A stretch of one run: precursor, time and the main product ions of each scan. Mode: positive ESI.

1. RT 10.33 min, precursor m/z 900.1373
99.080 100
117.092 74
244.166 74
175.134 71
505.359 64
215.147 59
233.174 51
795.537 47
331.736 44
186.121 41
303.210 40
87.046 39
897.652 35
447.313 34
157.101 32
836.076 32
293.217 30
302.209 30

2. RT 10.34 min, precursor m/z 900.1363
175.133 100
117.092 98
186.123 96
215.149 80
99.079 68
293.204 68
177.120 55
270.712 50
563.391 47
566.312 47
302.208 43
231.161 43
235.158 43
445.285 43
81.033 42
273.183 42
621.433 40
395.238 38
738.514 38
876.011 38
159.137 37
399.162 37

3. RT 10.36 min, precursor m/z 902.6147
900.147 100
900.652 98
186.127 65
244.171 56
215.146 55
273.189 50
117.089 40
302.207 38
233.179 36
447.305 33
175.131 31
291.215 31
331.233 31
735.496 30
157.106 28
563.389 28
311.211 28
851.571 22
621.415 22
545.354 20
101.097 19
505.356 19

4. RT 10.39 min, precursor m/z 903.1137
900.149 100
273.188 94
900.648 91
901.156 67
186.123 57
117.090 57
233.176 53
679.461 46
244.167 46
175.133 44
677.442 40
215.161 37
447.301 35
99.082 34
621.420 33
795.539 32
360.254 31
737.511 31
206.136 28
891.629 27
302.209 26
563.375 25

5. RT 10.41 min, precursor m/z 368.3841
102.091 100
88.077 63
237.115 43
123.119 39

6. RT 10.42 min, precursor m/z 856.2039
357.071 100
355.071 83
356.074 68
373.101 66
372.105 51
371.102 49
856.209 48
431.088 42
358.072 31
223.066 30
299.066 29
429.091 27
374.104 26
447.120 26
430.088 23
359.030 20
432.086 19
446.123 17
300.063 17
361.029 16
301.061 15
224.068 15

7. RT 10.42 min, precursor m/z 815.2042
355.072 100
299.064 43
356.072 32
357.075 26
239.096 19
281.053 14
359.033 14
300.068 13
167.056 12
358.071 10
360.032 9
240.101 9
285.014 9
341.017 9
225.044 9
181.084 9
415.039 8
430.094 7
149.043 7
320.906 7
74.049 7
222.088 6

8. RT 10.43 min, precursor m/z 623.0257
540.009 100
477.992 49
558.020 32
393.975 22
413.982 18
455.985 15
475.997 15
331.954 12
541.009 11
415.974 11
353.959 10
351.964 10
289.947 8
416.972 6
496.002 5

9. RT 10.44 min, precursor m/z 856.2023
357.071 100
373.102 77
356.072 77
355.074 70
371.102 65
372.106 43
856.213 38
299.065 37
358.070 37
359.033 31
430.091 31
429.091 28
431.087 28
301.059 27
223.068 27
447.123 26
374.103 20
361.030 19
297.085 18
360.031 17
445.125 17
224.064 16

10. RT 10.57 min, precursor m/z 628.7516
355.073 100
371.104 69
356.072 66
186.125 45
467.315 43
563.383 35
447.301 30
429.092 26
372.107 26
409.274 21
233.177 20
380.249 20
438.289 20
487.328 20
496.335 20
389.248 19
373.092 19
244.169 18
190.901 16
305.871 15
357.055 14
223.067 14

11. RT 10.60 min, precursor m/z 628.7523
355.075 100
371.106 98
186.126 73
356.076 69
357.073 62
373.096 52
223.067 50
157.102 46
157.124 45
117.091 34
215.145 33
372.108 32
626.326 29
621.429 27
273.188 27
409.267 26
181.084 24
81.031 24
467.307 24
87.044 22
244.166 21
339.145 21

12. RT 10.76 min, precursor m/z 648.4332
117.091 100
447.296 68
621.429 52
302.712 46
273.188 45
389.254 43
505.330 39
496.335 37
244.166 35
313.204 34
267.176 33
380.249 32
342.227 29
380.750 28
467.312 27
81.033 27
612.915 26
363.914 24
409.264 22
429.288 22
458.312 21
467.813 21

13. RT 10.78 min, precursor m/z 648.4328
447.295 100
505.343 96
247.832 82
273.192 80
467.315 70
313.201 69
302.209 67
117.092 61
645.334 58
380.241 49
186.124 48
157.102 44
563.385 42
621.413 41
604.991 40
564.394 40
81.031 39
622.420 39
603.920 39
248.154 38
215.153 37
409.774 36

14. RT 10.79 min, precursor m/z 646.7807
215.147 100
244.169 96
447.293 90
247.830 70
621.431 65
186.122 63
389.257 61
438.290 55
467.314 55
117.093 51
273.188 50
525.356 40
206.144 39
561.363 37
496.328 33
157.122 32
467.815 32
228.821 31
99.078 30
409.275 30
516.349 30
564.386 30

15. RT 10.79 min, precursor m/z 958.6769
157.106 100
117.094 97
244.164 80
233.180 63
215.166 52
302.206 52
360.763 52
293.204 50
175.133 48
273.194 48
950.189 48
505.354 44
621.428 42
487.336 41
99.081 39
264.175 39

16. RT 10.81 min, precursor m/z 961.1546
958.197 100
958.705 68
959.195 46
157.124 42
331.229 38
186.125 37
679.472 28
101.098 27
244.169 26
795.553 23
233.174 22
323.149 21
273.192 21
950.705 21
99.081 20
522.943 19
418.265 18
793.542 17
293.213 17
621.429 17
514.846 17
959.470 16

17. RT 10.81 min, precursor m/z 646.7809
186.126 100
380.249 87
447.295 73
467.318 67
157.105 64
621.422 61
273.181 56
351.232 55
409.775 53
117.091 50
603.421 48
496.349 46
228.820 45
351.182 43
247.831 40
175.134 40
438.795 40
380.756 37
291.217 36
604.519 35
503.325 34
505.365 34

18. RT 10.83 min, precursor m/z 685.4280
683.634 100
439.223 68
309.181 66
629.448 57

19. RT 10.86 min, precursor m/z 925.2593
355.075 100
371.106 99
429.095 50
356.077 37
445.127 33
372.107 33
359.033 29
299.064 27
297.091 23
430.095 22
431.092 18
357.074 18
373.105 17
223.068 15
446.126 12
281.051 11
374.103 10
447.121 9
300.067 9
503.112 9
360.032 8
282.057 8

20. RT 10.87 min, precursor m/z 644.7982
117.092 100
409.275 91
389.249 74
186.125 70
380.747 65
355.073 60
215.146 59
438.796 56
233.178 55
409.777 53
563.395 52
621.438 51
81.033 50
468.316 50
496.335 45
554.903 44
175.136 42
458.306 38
82.948 36
503.334 36
244.166 35
642.607 35

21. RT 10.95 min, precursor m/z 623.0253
540.014 100
475.996 26
477.997 24
558.024 23
619.443 17
455.988 17
541.010 15
226.950 15
393.976 15
621.344 14
193.092 13
452.121 13
182.902 13
355.072 11
282.852 10
82.946 10

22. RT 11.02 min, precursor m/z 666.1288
233.180 100
244.169 98
117.092 82
663.461 81
157.106 78
621.423 75
505.345 74
247.833 72
447.310 70
351.235 69
467.320 66
197.120 64
664.441 60
215.147 58
438.800 52
132.989 50
87.045 48
135.002 47
193.088 45
380.247 45
506.349 45
438.290 45

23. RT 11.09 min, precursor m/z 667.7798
380.249 100
186.125 82
175.136 82
496.837 78
215.147 76
438.295 66
467.318 66
409.268 65
244.168 62
495.334 58
505.347 55
247.834 53
447.302 51
661.471 49
525.363 48
621.430 45
99.082 45
554.379 43
226.952 42
496.333 40
273.194 39
233.184 38

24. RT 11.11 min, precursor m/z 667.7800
186.129 100
117.092 84
438.294 83
409.274 66
244.166 64
467.325 63
496.331 55
115.075 53
621.424 52
447.301 50
247.833 42
409.776 42
380.257 42
157.106 42
389.260 39
175.135 39
438.801 34
545.367 34
215.147 31
467.811 31
99.082 30
525.357 29

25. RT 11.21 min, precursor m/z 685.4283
438.300 100
158.965 88
216.928 83
237.112 77
81.034 72
467.313 72
206.895 71

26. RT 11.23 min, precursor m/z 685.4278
685.449 100

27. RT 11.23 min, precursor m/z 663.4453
495.275 100
551.339 75
607.402 68
552.343 42
496.282 26
608.406 21
439.211 21
409.279 7
609.409 7
123.044 7
496.346 6
216.925 6
497.282 5
345.231 5
505.351 5
440.215 5
603.431 5
90.977 5
447.303 4
459.332 4

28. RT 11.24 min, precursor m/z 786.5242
124.089 100
122.099 33
663.471 27
607.409 27
608.410 19
551.340 17
495.279 10
664.469 8
437.196 7
552.362 6
665.474 6
216.927 6
125.093 5
315.211 4
553.342 4
132.988 4
469.043 4
519.271 4
609.403 4

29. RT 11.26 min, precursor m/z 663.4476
495.277 100
551.338 72
607.404 43
496.284 37
552.344 29
439.211 28
608.408 16
383.150 9
440.211 7
553.346 5
158.965 4
609.414 4
467.320 4
181.086 4
661.444 3

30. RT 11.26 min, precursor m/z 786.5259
124.089 100
122.099 58
663.470 42
607.404 37
551.339 16
664.473 8
609.410 7
495.288 5
226.955 5
125.094 5
245.081 5
553.353 5
608.389 5
90.978 4
496.276 4
123.102 4
552.350 4
288.079 4
64.980 4
665.473 3
783.195 3
439.238 3

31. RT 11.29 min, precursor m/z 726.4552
685.450 100
686.453 49
687.455 10

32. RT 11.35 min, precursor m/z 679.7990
663.468 100
438.297 54
186.127 44
467.319 35
664.470 33
409.274 32
607.402 28
313.211 25
215.149 24
389.261 24
447.299 23
608.403 20
117.094 18
233.177 18
496.337 18
496.842 18
380.747 18
503.344 18
438.795 17
497.340 17
157.132 16
244.170 16

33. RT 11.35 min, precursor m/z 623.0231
540.023 100
90.978 53
477.994 48
393.981 41
226.959 37
476.004 35
456.001 23
355.079 21
158.965 21
203.045 19
223.079 18
478.978 18
326.998 18
179.074 17
267.001 16
107.969 16
381.191 16
436.014 16
558.042 16
140.069 15
351.189 15
620.452 15

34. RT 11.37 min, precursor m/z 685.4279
117.092 100
496.334 99
467.321 95
389.254 81
409.279 79
157.125 67
447.298 65
380.252 64
216.927 64
525.362 63
409.769 55
438.293 54
351.231 50
371.248 50
342.224 49
583.400 42
679.485 41
496.844 41
195.103 38
621.426 35
331.218 34
554.381 33

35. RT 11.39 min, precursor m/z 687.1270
685.451 100
186.128 3

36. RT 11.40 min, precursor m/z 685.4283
467.318 100
389.256 87
679.470 87
563.387 86
380.258 81
496.350 81
226.955 77
554.393 66
438.295 60
409.270 59
390.255 53
115.079 45
158.966 45
186.128 45
409.779 44
175.137 43
447.295 42
669.070 42
240.102 40
293.138 40
683.361 39
117.092 38

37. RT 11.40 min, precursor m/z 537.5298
282.286 100
281.301 19
299.317 15
283.289 13
80.950 13
90.979 8
123.044 5
237.111 5
535.305 5
64.978 4
215.029 4
231.063 4
277.144 4
200.953 4
497.277 4
535.261 4
408.791 3
254.019 3
507.290 3

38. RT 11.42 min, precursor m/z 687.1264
685.451 100
438.300 5

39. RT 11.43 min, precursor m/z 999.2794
371.107 100
355.078 56
445.130 38
429.099 37
372.109 31
430.099 24
297.089 21
446.126 17
356.075 17
373.110 16
299.073 14
357.077 13
239.100 11
503.119 10
359.034 9
504.124 9
375.097 9
431.095 8
223.065 7
447.127 6
216.925 6
374.109 6

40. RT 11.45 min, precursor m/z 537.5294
282.286 100
283.288 52
299.313 29
281.306 15
284.293 11
132.988 10
237.114 8
209.080 7
80.950 6
535.299 6
497.305 6
227.036 5
177.093 5
223.058 5
318.790 5
239.087 4
231.069 4

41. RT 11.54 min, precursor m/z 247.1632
124.090 100
148.090 20
107.062 12
66.034 11
125.094 4
80.952 4

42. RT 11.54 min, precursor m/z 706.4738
226.955 100
663.468 88
467.821 56
223.066 50
409.282 49
467.315 46
438.789 44
438.296 43
687.152 42
583.897 39
242.929 38
445.295 36
402.830 36
687.504 35
273.187 34
525.365 34
664.497 33
430.939 30
703.415 30
162.999 29
325.169 29
607.411 29

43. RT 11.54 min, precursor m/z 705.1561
216.928 100
607.407 73
409.273 54
226.960 47
430.923 47
273.194 44
186.127 42
663.468 41
409.774 40
703.368 37
331.237 32
117.092 31
640.433 31
372.107 30
686.804 29
702.414 29
90.977 29
703.509 29
703.612 28
687.828 27
621.422 25
297.081 24

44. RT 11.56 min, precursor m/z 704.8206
226.959 100
663.459 68
467.818 53
409.278 48
87.047 47
352.901 45
430.917 44
117.094 43
186.127 42
438.293 41
244.171 37
115.079 36
175.133 35
268.184 35
496.340 33
82.035 32
441.219 31
621.422 29
468.310 29
487.916 29
702.448 29
216.929 28

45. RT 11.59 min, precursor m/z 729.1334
685.455 100
686.456 51
687.457 12
226.953 12
706.502 7
727.402 5
706.759 5
706.832 4
284.961 4
422.887 4
352.907 4
90.976 3
504.988 3
217.104 3
362.941 3

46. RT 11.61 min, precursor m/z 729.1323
685.452 100
686.454 50
687.463 16
727.395 10
226.960 8
706.505 7
218.924 5
216.922 5
258.921 5
686.395 5
704.462 5
422.875 4
727.489 4
306.213 3

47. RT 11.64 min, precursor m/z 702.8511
244.172 100
389.264 100
438.299 99
226.957 77
496.341 74
186.127 74
409.284 73
467.818 71
99.082 64
313.211 64
380.256 62
247.833 50
302.218 49
505.343 48
351.233 47
273.193 45
621.442 44
409.776 43
380.757 43
439.308 42
679.477 42
467.326 42

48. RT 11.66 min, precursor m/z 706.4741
467.314 100
247.834 98
186.127 93
525.362 89
704.522 80
409.279 76
267.182 74
663.462 66
226.958 64
438.801 62
679.470 60
621.429 59
438.293 58
554.377 58
117.094 53
158.966 50
228.819 50
389.263 48
496.344 47
703.434 45
554.879 45
351.235 43

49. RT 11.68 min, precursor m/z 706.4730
467.313 100
247.836 45
409.275 40
554.385 37
663.480 37
226.958 36
524.360 32
621.448 32
496.850 30
117.090 28
244.167 28
438.306 27
496.346 26
679.473 26
351.232 26
409.776 24
215.152 21
81.031 21
429.298 20
186.125 19
574.406 19
248.169 18

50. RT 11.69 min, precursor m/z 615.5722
216.927 100
132.992 42
181.090 38
223.104 37
480.260 36
158.969 35
211.098 32
226.955 32
613.579 31
218.921 30
197.085 29
90.978 29

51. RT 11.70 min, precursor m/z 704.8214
438.801 100
226.958 99
273.189 85
467.319 75
679.479 70
496.339 65
447.300 58
389.253 56
409.776 55
117.093 55
244.173 55
313.213 54
505.355 51
215.151 51
247.841 49
409.275 48
233.184 47
157.105 45
603.424 45
563.395 44
362.933 43
554.376 43

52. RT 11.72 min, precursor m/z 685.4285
158.968 100
683.675 98
683.404 88
90.979 84
682.418 84
243.947 78
357.211 78
683.354 73
361.134 72
216.924 70
226.958 70
346.993 65
175.034 62

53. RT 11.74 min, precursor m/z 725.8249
685.455 100
686.458 43
226.957 11
420.894 8
687.469 7
216.925 7
223.100 5
706.842 5
618.084 5
706.501 4
362.932 4
255.017 4
422.890 4
593.005 4

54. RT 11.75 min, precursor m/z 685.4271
90.979 100
156.991 65
216.927 56
280.901 52
342.047 52
270.969 50
245.078 46
385.194 46
158.966 45

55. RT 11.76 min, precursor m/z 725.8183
685.452 100
686.460 51
226.954 18
706.495 16
216.927 12
687.465 12
703.466 9
706.169 7
267.130 7
723.449 6
251.098 6
723.642 6
413.186 6
655.251 5
268.965 5
362.935 5
420.894 5
430.938 5
221.114 5
598.967 5

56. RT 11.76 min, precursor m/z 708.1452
706.501 100
706.165 79
157.105 3
186.126 3
467.318 3

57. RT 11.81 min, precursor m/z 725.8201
685.454 100
686.455 44
687.453 9
706.501 8
226.958 8
706.179 7
422.891 6
352.909 5
467.119 5
369.192 5
706.827 5
440.970 4
423.223 4
664.496 4
490.956 4
707.174 4

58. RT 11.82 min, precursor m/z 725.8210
685.455 100
686.455 45
687.462 17
226.960 12
216.926 7
267.185 7
706.167 6
723.393 6
379.182 5
706.833 5
352.898 5
420.918 5
438.302 5
306.885 4
714.155 4
437.205 4
543.302 4
611.409 4
385.897 4

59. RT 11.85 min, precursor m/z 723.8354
685.454 100
686.456 33
226.954 19
467.328 8
663.458 7
706.151 7
353.910 7
343.186 6
215.154 6
447.302 6
397.047 6
331.224 5
296.157 5
475.061 5
615.606 5
237.115 5

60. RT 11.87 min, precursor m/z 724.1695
685.454 100
686.459 42
226.957 13
687.471 7
409.279 7
721.493 7
496.344 6
467.322 6
721.380 6
362.933 5
452.988 5
99.083 5
157.124 5
354.911 5
720.470 5
294.946 4
721.629 4
722.487 4

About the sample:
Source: Homo sapiens
Instrument: maXis
Preparation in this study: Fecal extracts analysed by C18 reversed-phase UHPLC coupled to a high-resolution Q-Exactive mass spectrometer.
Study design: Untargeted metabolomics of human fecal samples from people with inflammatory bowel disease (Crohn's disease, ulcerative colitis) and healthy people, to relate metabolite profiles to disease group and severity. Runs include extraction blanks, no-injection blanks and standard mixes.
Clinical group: Crohn's disease
Material: feces
Title: IBD Severity Part 2 Human Samples
MassIVE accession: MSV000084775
